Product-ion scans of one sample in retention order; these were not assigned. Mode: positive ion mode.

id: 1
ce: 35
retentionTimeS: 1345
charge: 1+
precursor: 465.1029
mzs: [303.062,304.193]
intensities: [1000,55]

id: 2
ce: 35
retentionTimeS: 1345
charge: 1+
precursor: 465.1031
mzs: [303.114,304.102]
intensities: [1000,48]

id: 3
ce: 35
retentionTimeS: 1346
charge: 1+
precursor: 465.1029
mzs: [303.053,304.211]
intensities: [1000,40]

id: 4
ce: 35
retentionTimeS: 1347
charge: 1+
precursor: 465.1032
mzs: [303.108,304.164]
intensities: [1000,53]

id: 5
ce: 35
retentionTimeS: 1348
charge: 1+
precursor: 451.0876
mzs: [319.110]
intensities: [1000]

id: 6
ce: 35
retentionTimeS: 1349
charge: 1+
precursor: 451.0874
mzs: [319.120]
intensities: [1000]

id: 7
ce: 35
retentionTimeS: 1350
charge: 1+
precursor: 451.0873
mzs: [319.042,320.087]
intensities: [1000,40]

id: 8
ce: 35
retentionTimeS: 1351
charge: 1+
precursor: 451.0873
mzs: [319.062]
intensities: [1000]

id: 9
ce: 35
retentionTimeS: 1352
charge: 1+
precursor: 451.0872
mzs: [319.090]
intensities: [1000]

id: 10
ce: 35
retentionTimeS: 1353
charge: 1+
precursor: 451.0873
mzs: [319.118,320.077]
intensities: [1000,41]

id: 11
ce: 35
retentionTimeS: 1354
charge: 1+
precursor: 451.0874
mzs: [319.048]
intensities: [1000]

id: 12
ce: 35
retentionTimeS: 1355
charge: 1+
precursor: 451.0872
mzs: [319.112,320.104]
intensities: [1000,42]

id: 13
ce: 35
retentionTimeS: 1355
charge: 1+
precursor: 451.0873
mzs: [319.150]
intensities: [1000]

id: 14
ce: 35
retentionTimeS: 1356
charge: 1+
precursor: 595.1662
mzs: [287.063,432.995,434.011]
intensities: [340,1000,53]

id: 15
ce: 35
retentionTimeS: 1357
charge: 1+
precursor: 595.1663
mzs: [287.119,433.002]
intensities: [330,1000]

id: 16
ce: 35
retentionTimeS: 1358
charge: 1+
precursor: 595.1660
mzs: [287.082,433.087,434.063]
intensities: [313,1000,55]

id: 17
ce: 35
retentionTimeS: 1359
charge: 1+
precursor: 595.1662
mzs: [287.120,433.053]
intensities: [321,1000]

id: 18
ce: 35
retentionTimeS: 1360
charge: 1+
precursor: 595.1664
mzs: [287.089,433.015,434.110]
intensities: [341,1000,78]

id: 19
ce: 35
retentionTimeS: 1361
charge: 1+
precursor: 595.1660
mzs: [287.087,433.053,433.994]
intensities: [348,1000,47]

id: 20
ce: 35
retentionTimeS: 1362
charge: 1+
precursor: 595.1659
mzs: [287.192,432.973,434.017]
intensities: [343,1000,68]

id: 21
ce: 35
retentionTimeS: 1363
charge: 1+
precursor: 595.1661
mzs: [287.061,433.010,434.092]
intensities: [319,1000,49]

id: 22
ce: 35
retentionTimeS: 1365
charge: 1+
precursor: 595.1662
mzs: [287.054,433.060]
intensities: [346,1000]

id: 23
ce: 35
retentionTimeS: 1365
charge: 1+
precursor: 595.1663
mzs: [287.082,433.042,434.032]
intensities: [335,1000,72]

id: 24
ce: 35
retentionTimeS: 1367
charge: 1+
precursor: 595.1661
mzs: [287.070,433.086,434.098]
intensities: [324,1000,52]

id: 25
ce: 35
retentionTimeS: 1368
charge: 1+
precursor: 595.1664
mzs: [287.089,432.964]
intensities: [353,1000]

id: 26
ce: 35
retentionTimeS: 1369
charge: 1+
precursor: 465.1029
mzs: [303.054,304.098]
intensities: [1000,47]

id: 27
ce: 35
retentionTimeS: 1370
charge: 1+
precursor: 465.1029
mzs: [303.055,304.102]
intensities: [1000,53]

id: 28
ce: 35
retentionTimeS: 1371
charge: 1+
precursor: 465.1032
mzs: [303.063,304.125]
intensities: [1000,44]

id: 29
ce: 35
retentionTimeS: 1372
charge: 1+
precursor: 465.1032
mzs: [303.076,304.127]
intensities: [1000,48]

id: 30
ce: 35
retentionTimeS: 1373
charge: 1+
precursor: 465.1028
mzs: [303.068,304.220]
intensities: [1000,45]

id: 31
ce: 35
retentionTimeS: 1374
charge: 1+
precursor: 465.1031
mzs: [303.117,304.083]
intensities: [1000,52]

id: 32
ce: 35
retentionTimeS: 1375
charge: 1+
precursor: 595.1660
mzs: [303.109,433.044,449.009]
intensities: [82,89,1000]

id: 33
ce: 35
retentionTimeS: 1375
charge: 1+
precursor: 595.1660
mzs: [303.187,433.059,448.992]
intensities: [87,46,1000]

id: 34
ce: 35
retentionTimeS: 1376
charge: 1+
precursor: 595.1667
mzs: [303.104,449.036]
intensities: [86,1000]

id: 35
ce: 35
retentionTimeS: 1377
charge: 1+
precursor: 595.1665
mzs: [303.103,449.025]
intensities: [89,1000]

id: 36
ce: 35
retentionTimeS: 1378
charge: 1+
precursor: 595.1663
mzs: [303.065,449.048]
intensities: [91,1000]

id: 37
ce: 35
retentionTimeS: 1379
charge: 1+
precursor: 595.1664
mzs: [303.123,449.016]
intensities: [80,1000]

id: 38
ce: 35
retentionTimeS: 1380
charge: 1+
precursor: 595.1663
mzs: [303.204,448.998]
intensities: [77,1000]

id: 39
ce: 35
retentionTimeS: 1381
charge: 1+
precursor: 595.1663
mzs: [303.170,449.018]
intensities: [88,1000]

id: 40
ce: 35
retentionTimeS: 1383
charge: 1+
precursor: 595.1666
mzs: [303.239,448.949]
intensities: [75,1000]

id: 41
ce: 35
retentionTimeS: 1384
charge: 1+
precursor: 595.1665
mzs: [303.129,449.005]
intensities: [66,1000]

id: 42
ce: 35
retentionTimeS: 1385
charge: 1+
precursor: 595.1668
mzs: [303.117,433.095,448.993]
intensities: [82,67,1000]

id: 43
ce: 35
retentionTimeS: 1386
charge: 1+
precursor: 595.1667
mzs: [303.174,433.020,448.979]
intensities: [78,102,1000]

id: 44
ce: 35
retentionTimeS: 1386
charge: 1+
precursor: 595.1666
mzs: [287.185,303.178,433.022,449.053]
intensities: [47,70,148,1000]

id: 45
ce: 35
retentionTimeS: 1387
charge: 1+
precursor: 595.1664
mzs: [287.243,303.086,433.040,449.035]
intensities: [58,72,216,1000]

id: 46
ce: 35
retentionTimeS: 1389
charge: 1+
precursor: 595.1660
mzs: [287.098,303.278,432.945,448.993]
intensities: [77,83,239,1000]

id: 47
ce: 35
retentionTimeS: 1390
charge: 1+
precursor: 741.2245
mzs: [287.110,433.036,579.025,595.133]
intensities: [861,1000,160,88]

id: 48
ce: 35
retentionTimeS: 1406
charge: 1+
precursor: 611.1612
mzs: [287.105,448.939]
intensities: [1000,185]

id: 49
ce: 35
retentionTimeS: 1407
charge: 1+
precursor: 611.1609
mzs: [287.063,448.926]
intensities: [1000,215]

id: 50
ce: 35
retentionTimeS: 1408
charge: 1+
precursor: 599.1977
mzs: [461.167,478.954,485.090,527.237,539.325,545.139,563.138,564.135,581.005]
intensities: [202,102,48,125,103,96,1000,46,766]

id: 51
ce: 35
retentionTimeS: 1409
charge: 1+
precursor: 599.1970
mzs: [461.066,478.991,485.245,515.099,527.085,539.374,545.115,563.092,564.030,581.023]
intensities: [202,116,54,64,130,61,91,1000,44,718]

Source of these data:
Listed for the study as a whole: Lotus japonicus, blank sample
Acquired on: LTQ-FT (Thermo Fisher Scientific)
Sample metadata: tissue: flower; ecotype: MG-20; organism: Lotus japonicus
Data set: Lotus japonicus flower metabolite analysis
Accession: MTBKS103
